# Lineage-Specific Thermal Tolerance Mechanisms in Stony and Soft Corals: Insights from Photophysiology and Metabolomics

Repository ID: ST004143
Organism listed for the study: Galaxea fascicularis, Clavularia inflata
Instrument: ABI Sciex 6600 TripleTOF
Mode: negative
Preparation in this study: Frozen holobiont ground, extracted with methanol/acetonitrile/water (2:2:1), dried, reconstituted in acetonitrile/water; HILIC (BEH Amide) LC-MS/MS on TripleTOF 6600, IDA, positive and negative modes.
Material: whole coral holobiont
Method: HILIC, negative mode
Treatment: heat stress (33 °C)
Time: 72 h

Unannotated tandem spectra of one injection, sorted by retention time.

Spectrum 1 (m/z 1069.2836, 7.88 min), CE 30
1069.284; 1.000
515.157; 0.168

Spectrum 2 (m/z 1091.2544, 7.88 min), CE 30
1091.527; 0.174
1091.474; 0.130
1091.292; 1.000
1091.255; 0.848

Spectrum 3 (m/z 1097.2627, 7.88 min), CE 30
1097.409; 0.154
1097.329; 0.115
1097.277; 1.000
1097.244; 0.481

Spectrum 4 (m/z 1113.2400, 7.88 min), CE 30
1113.267; 1.000
1113.215; 0.294

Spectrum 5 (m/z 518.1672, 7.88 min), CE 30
518.175; 1.000
500.163; 0.253
500.138; 0.045
482.823; 0.040
389.118; 0.035
266.150; 0.030
257.072; 0.039
242.077; 0.115
241.072; 0.087
240.073; 0.161
239.068; 0.155
130.041; 0.107
129.039; 0.160
128.037; 0.286

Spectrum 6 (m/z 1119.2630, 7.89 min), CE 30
1119.275; 1.000
1057.164; 0.134
515.209; 0.094

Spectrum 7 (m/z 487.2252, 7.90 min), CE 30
487.229; 1.000
470.212; 0.887
356.151; 0.289
258.129; 0.411
245.114; 0.320
244.138; 0.160
243.297; 0.348
228.096; 0.077
224.070; 0.077
116.931; 0.166
59.016; 0.079

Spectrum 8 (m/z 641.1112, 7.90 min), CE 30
641.117; 0.185
581.105; 0.676
581.080; 0.152
579.248; 0.045
559.116; 1.000
452.062; 0.099
452.039; 0.020

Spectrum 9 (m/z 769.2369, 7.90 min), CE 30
769.230; 1.000
729.498; 0.073
686.215; 0.176
605.188; 0.310
587.182; 0.098
545.202; 0.063
515.178; 0.122
503.164; 0.060
497.149; 0.030
443.145; 0.028
61.988; 0.062

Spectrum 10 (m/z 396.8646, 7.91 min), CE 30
396.867; 0.797
378.863; 0.467
318.891; 1.000
274.884; 0.928
194.908; 0.447
116.931; 0.605
60.993; 0.062
59.014; 0.983
43.000; 0.079

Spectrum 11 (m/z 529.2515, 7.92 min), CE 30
529.246; 0.450
515.160; 1.000
515.134; 0.167
512.232; 0.222
497.165; 0.491
350.100; 0.183
239.070; 0.511
128.036; 0.416

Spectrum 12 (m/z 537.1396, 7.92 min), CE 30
537.139; 1.000
519.149; 0.030
519.123; 0.140
501.117; 0.019
493.148; 0.039
475.145; 0.031
408.095; 0.129
390.088; 0.065
374.091; 0.010
364.096; 0.014
279.061; 0.243
261.051; 0.019
239.065; 0.011
128.036; 0.022

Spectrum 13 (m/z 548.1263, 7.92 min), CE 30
537.166; 0.077
537.141; 1.000
519.128; 0.151
279.059; 0.444

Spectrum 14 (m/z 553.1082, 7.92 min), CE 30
553.115; 1.000
535.114; 0.178
535.088; 0.038
509.136; 0.042
509.100; 0.032
491.127; 0.041
424.072; 0.197
408.084; 0.009
406.060; 0.122
295.028; 0.080
128.036; 0.048

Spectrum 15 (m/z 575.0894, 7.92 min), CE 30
531.097; 1.000
513.112; 0.151
292.973; 0.114
279.046; 0.112

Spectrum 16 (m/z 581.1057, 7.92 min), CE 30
581.110; 1.000

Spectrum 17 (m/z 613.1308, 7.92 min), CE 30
553.128; 0.300
553.105; 1.000
535.097; 0.114
515.167; 0.201
509.115; 0.111
424.066; 0.162

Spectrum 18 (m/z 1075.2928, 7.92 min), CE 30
1075.296; 1.000
1075.273; 0.272
1075.241; 0.034
1075.211; 0.034

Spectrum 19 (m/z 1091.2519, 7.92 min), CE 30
1091.375; 0.300
1091.302; 0.500
1091.276; 1.000
1091.216; 0.200

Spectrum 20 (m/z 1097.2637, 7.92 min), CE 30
1097.339; 0.036
1097.286; 1.000
1097.238; 0.397

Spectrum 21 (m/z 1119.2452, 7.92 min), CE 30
1119.392; 0.222
1119.306; 0.148
1119.270; 0.333
1119.244; 1.000

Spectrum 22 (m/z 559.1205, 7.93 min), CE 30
559.121; 1.000
541.116; 0.244
497.128; 0.028
430.081; 0.068
412.052; 0.025
346.094; 0.012
342.096; 0.012
301.024; 0.027
279.052; 0.089

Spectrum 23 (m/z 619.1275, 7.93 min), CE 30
601.148; 0.259
592.108; 0.172
583.125; 0.468
559.135; 0.250
559.095; 1.000
523.159; 0.403

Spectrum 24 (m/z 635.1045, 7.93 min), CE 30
635.095; 0.150
575.107; 0.592
575.081; 1.000
537.145; 0.670
515.155; 0.271

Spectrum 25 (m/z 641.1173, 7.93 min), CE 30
586.813; 0.178
581.103; 0.576
559.151; 0.261
559.116; 1.000
279.046; 0.123

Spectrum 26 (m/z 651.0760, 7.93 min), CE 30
651.067; 0.787
591.039; 1.000

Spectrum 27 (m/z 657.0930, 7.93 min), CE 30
657.088; 1.000
597.075; 0.979
575.075; 0.152
559.144; 0.175
559.113; 0.548
537.145; 0.098

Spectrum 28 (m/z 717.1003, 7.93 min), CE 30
681.090; 0.136
657.106; 0.300
657.085; 1.000
657.041; 0.200

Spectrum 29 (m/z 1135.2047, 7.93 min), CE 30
1135.334; 0.200
1135.235; 1.000

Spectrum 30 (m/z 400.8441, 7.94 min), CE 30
340.829; 1.000
260.868; 0.086
260.855; 0.082
59.015; 0.021

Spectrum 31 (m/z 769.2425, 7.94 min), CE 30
769.250; 1.000
605.200; 0.122
588.175; 0.150
503.140; 0.083
265.148; 0.108
61.987; 0.090

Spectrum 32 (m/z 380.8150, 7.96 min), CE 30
380.821; 0.034
363.064; 0.050
362.902; 0.167
362.813; 1.000
318.893; 0.133
318.868; 0.047
300.857; 0.046
281.963; 0.103
260.863; 0.688
254.908; 0.056
216.898; 0.077
198.995; 0.037
172.962; 0.058
59.013; 0.074

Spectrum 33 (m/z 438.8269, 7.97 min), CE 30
396.786; 0.038
378.787; 0.108
340.833; 0.045
276.838; 0.013
265.148; 1.000
260.857; 0.010

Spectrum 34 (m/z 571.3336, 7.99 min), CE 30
355.196; 1.000

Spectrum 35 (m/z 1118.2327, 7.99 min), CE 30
1118.240; 1.000
1114.693; 0.005
1038.248; 0.013
934.271; 0.007

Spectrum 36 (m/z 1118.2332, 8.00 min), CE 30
1118.243; 1.000
1038.283; 0.014
515.030; 0.006

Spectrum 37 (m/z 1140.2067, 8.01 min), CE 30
1140.220; 1.000
1060.252; 0.021

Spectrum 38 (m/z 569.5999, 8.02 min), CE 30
569.600; 0.601
567.792; 1.000
515.826; 0.763
472.830; 0.730
466.070; 0.543
296.992; 0.145
141.014; 0.399
128.037; 0.475
113.028; 0.178
96.958; 0.331
86.021; 0.078
59.014; 0.484

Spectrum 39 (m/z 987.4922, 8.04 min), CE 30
987.488; 1.000
927.314; 0.034

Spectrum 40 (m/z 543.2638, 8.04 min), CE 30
543.270; 1.000
543.248; 0.211

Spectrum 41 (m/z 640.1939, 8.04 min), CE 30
577.200; 0.041
418.157; 0.175
61.989; 1.000
59.013; 0.039

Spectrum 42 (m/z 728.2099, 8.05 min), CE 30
728.215; 1.000
587.183; 0.041
503.152; 0.006
341.116; 0.007
61.988; 0.151

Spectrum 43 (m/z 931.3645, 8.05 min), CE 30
931.370; 1.000
265.150; 0.312

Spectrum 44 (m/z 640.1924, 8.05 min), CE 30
464.827; 0.125
113.028; 0.015
61.988; 1.000

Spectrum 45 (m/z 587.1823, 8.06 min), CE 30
485.162; 1.000
263.079; 0.433
179.053; 0.071
161.042; 0.644
119.033; 0.233
101.023; 0.322
59.014; 0.041

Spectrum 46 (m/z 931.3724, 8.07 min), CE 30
931.383; 1.000
851.462; 0.071
265.149; 0.293

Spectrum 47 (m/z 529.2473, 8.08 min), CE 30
529.244; 1.000
511.301; 0.041
511.284; 0.123
300.184; 0.125
286.170; 0.153
242.084; 0.070
128.038; 0.102

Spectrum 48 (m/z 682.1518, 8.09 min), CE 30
682.160; 1.000
664.150; 0.187
644.219; 0.013
619.937; 0.039
553.097; 0.024
424.079; 0.043
127.050; 0.006

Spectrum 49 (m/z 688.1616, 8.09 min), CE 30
559.120; 1.000

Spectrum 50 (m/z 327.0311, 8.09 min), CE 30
265.149; 0.938
153.069; 0.454
126.058; 1.000
109.077; 0.684
61.989; 0.413
59.015; 0.161

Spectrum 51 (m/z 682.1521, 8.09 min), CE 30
682.160; 1.000
664.174; 0.147
664.152; 0.119
664.119; 0.073
553.116; 0.017
553.102; 0.050
295.029; 0.037

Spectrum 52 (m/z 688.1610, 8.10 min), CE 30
688.157; 1.000
670.168; 0.109
644.385; 0.039
430.075; 0.008

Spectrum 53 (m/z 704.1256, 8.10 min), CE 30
686.130; 1.000
674.276; 0.283

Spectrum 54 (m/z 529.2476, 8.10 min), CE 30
529.252; 1.000
512.238; 0.069
512.212; 0.272
511.250; 0.069
414.211; 0.062
397.191; 0.220
300.174; 0.115
286.154; 0.077
269.132; 0.125
255.141; 0.243
242.066; 0.071
241.097; 0.217
241.085; 0.071
145.065; 0.128

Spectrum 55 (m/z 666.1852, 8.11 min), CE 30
666.188; 1.000
664.054; 0.019
648.238; 0.015
648.191; 0.046
648.167; 0.095
630.169; 0.018
537.145; 0.033
408.096; 0.031
279.055; 0.024
161.049; 0.006

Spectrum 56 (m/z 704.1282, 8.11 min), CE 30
704.132; 1.000
686.125; 0.172
575.098; 0.157

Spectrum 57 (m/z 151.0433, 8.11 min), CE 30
132.926; 1.000

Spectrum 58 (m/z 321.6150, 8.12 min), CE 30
239.069; 0.010
132.048; 0.031
128.034; 1.000
127.054; 0.045
84.043; 0.061
82.028; 0.012

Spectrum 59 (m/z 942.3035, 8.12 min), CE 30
942.310; 1.000
781.254; 0.065
718.241; 0.021

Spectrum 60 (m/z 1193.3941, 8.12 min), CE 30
1133.489; 0.025
1133.446; 0.025
1133.368; 1.000
